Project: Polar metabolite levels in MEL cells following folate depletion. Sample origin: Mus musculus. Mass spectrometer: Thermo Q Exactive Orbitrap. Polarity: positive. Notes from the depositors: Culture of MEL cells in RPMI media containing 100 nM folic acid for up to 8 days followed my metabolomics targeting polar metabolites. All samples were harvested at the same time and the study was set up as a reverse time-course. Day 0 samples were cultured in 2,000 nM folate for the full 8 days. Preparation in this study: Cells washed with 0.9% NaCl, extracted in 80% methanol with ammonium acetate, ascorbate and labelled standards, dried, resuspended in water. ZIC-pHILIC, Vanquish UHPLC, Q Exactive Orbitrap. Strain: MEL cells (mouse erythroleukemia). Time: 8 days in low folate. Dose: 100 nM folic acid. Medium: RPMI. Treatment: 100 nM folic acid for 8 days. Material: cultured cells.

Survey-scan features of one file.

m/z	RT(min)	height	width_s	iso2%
147.027	9.43	8.4e5	20	-
87.055	9.47	4.5e6	7	-
473.119	9.47	3.9e6	12	4
420.107	9.47	3.7e6	11	5
440.133	9.47	1.9e6	15	-
126.022	9.47	1.6e6	14	-
130.046	9.47	1.0e6	9	-
155.043	9.51	5.2e6	11	-
129.018	9.51	2.6e6	11	-
147.084	9.51	1.9e6	14	-
133.061	9.54	1.8e8	11	1
116.034	9.54	1.2e7	11	-
87.055	9.54	1.1e7	9	-
134.064	9.54	8.3e6	11	-
251.069	9.54	3.9e6	10	-
493.110	9.54	2.5e6	11	8
383.038	9.54	2.0e6	15	-
134.058	9.54	1.3e6	11	-
74.024	9.54	1.3e6	14	-
177.039	9.58	6.1e7	20	1
199.021	9.58	1.8e7	14	-
141.018	9.58	1.1e7	9	-
194.066	9.58	8.4e6	20	-
375.053	9.58	2.2e6	12	-
95.013	9.58	1.7e6	16	-
159.029	9.58	1.1e6	18	-
375.040	9.58	9.7e5	26	11
361.057	9.60	2.7e6	27	-
378.083	9.62	2.4e6	28	5
567.050	9.62	1.5e6	25	-
372.044	9.62	1.4e6	14	-
76.021	9.62	1.3e6	9	-
214.995	9.62	1.1e6	16	-
104.071	9.66	1.5e6	16	-
391.018	9.66	1.2e6	24	-
308.120	9.66	8.2e5	11	-
308.091	9.69	6.7e8	11	4
311.094	9.69	1.3e7	11	5
179.048	9.69	3.8e6	14	-
252.071	9.69	1.8e6	7	-
233.059	9.69	1.8e6	14	-
425.044	9.69	9.3e5	16	-
330.072	9.73	7.2e6	17	4
615.174	9.73	4.6e6	11	-
308.062	9.73	9.9e5	9	-
308.105	9.75	2.3e6	15	-
106.050	9.77	3.1e7	14	-
399.144	9.77	2.0e7	16	5
76.039	9.77	7.6e6	14	-
298.096	9.77	3.1e6	14	4
523.147	9.77	1.7e6	8	-
88.039	9.77	1.6e6	16	-
346.046	9.77	1.3e6	16	-
252.108	9.77	1.3e6	9	-
216.063	9.81	2.4e7	14	-
84.044	9.81	1.7e7	11	-
491.157	9.81	9.4e6	9	2
184.080	9.81	5.3e6	9	-
148.054	9.81	4.2e6	9	-
184.059	9.81	1.3e6	14	-
198.053	9.81	1.2e6	14	-
238.045	9.81	1.0e6	11	-
399.129	9.82	3.3e6	10	-
513.139	9.82	1.6e6	16	-
184.073	9.84	1.2e9	16	1
185.071	9.84	4.2e6	16	-
148.065	9.84	4.1e6	9	-
148.052	9.84	2.4e6	14	-
98.984	9.84	1.1e6	18	-
367.139	9.86	4.4e7	10	2
353.108	9.86	9.5e5	10	-
148.060	9.88	8.3e8	16	1
102.055	9.88	1.5e7	16	-
262.050	9.88	1.2e7	20	-
184.066	9.88	8.3e6	16	-
184.065	9.88	8.1e6	14	-
206.055	9.88	5.3e6	20	-
131.053	9.88	4.3e6	16	-
149.058	9.88	3.4e6	14	-
154.074	9.88	3.3e6	14	-
125.000	9.88	2.6e6	16	-
184.007	9.88	2.2e6	14	-
184.139	9.88	1.9e6	16	-
184.156	9.88	1.2e6	14	-
183.990	9.88	1.2e6	18	-
131.034	9.88	9.5e5	14	-
222.029	9.88	8.8e5	20	-
148.055	9.92	5.5e6	11	-
159.076	9.96	9.8e5	16	-
184.083	10.00	4.3e6	18	-
176.103	10.00	2.1e6	16	-
345.105	10.00	9.4e5	10	-
265.111	10.00	8.4e5	43	-
280.102	10.03	1.6e7	13	2
357.122	10.03	5.4e6	14	6
262.092	10.03	2.5e6	10	-
336.140	10.03	9.4e5	12	-
134.045	10.07	3.7e7	14	1
116.034	10.07	3.6e6	14	-
139.055	10.07	1.5e6	11	-
